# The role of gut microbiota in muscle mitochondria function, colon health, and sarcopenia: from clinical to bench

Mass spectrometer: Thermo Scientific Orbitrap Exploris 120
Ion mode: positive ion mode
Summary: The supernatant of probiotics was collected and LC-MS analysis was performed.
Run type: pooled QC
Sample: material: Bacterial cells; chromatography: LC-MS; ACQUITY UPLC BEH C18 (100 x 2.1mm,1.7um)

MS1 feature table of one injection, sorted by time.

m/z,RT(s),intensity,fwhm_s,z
981.1,156,1.5e6,7,-
678.4,156,1.5e6,4,1
524.3,156,1.4e6,3,1
411.3,156,1.0e6,5,-
665.3,156,9.8e5,3,-
560.3,156,9.7e5,5,-
465.2,156,9.0e5,3,-
704.1,156,8.7e5,4,-
1012.5,156,7.1e5,2,-
382.2,156,3.9e6,5,-
338.2,156,1.9e6,4,1
788.5,156,1.3e6,3,1
425.2,156,8.0e5,6,-
85.1,156,4.6e5,3,-
149.1,157,7.2e6,3,-
304.2,157,4.6e6,4,1
131.1,157,4.0e6,4,-
259.2,157,3.6e6,3,1
379.2,157,3.1e6,6,-
742.4,157,2.9e6,5,1
103.1,157,2.6e6,3,-
509.3,157,2.5e6,3,1
72.1,157,2.4e6,3,-
643.4,157,2.1e6,3,1
594.3,157,1.3e6,3,-
326.2,157,1.2e6,4,-
272.2,157,9.9e5,3,-
270.1,157,8.9e5,3,-
273.1,157,8.7e5,3,-
107.0,157,8.6e5,3,-
838.5,157,7.9e5,3,-
381.2,157,7.9e5,12,-
312.2,157,7.0e5,3,-
333.2,157,6.8e5,4,-
299.2,157,6.5e5,5,-
547.3,157,6.5e5,3,-
451.2,157,5.9e5,4,-
366.2,157,5.7e5,3,-
523.2,157,4.6e5,4,-
74.1,158,7.2e6,3,-
458.2,158,3.0e6,3,1
602.3,158,2.4e6,4,1
429.3,158,2.3e6,14,-
489.3,158,2.1e6,11,-
262.1,158,1.8e6,3,-
417.2,158,1.8e6,8,-
153.1,158,1.7e6,4,-
139.1,158,1.1e6,3,-
277.1,158,1.0e6,7,-
313.1,158,1.0e6,3,-
264.1,158,9.2e5,4,-
279.1,158,9.0e5,3,-
377.2,158,8.0e5,4,-
472.3,158,7.4e5,5,-
1003.1,158,6.7e5,7,-
296.2,158,5.8e5,9,-
354.1,158,5.7e5,3,-
529.3,158,4.8e5,2,-
292.1,158,3.4e6,3,-
661.4,158,2.1e6,3,-
456.3,158,1.4e6,7,1
569.3,158,1.4e6,3,1
548.3,158,1.1e6,4,1
604.3,158,9.4e5,5,-
433.3,158,9.1e5,5,-
324.2,158,7.3e5,6,-
466.2,158,7.0e5,5,-
232.2,159,5.0e6,3,-
242.1,159,2.6e6,5,-
319.2,159,1.8e6,3,-
237.1,159,1.6e6,3,-
698.4,159,1.3e6,3,-
378.2,159,1.2e6,13,-
409.2,159,1.1e6,4,-
157.1,159,8.6e5,4,-
568.4,159,8.6e5,3,-
241.1,159,7.5e5,9,-
146.1,160,3.8e6,5,-
159.1,160,2.7e6,4,-
297.2,160,2.0e6,5,-
322.1,160,1.1e6,4,-
568.2,160,5.8e5,3,-
633.4,160,4.7e5,3,-
283.1,160,7.1e6,3,-
684.4,160,5.2e6,3,1
534.2,160,3.7e6,5,1
306.1,160,3.5e6,5,1
345.2,160,3.4e6,7,-
589.2,160,2.2e6,3,-
201.1,160,2.0e6,5,-
533.3,160,1.8e6,5,-
447.2,160,1.5e6,3,1
428.2,160,1.4e6,4,-
779.4,160,1.4e6,3,1
504.2,160,1.3e6,5,-
89.1,160,8.9e5,5,-
801.3,160,8.0e5,3,-
243.1,161,5.3e6,3,-
359.2,161,5.2e6,3,1
714.4,161,5.0e6,3,1
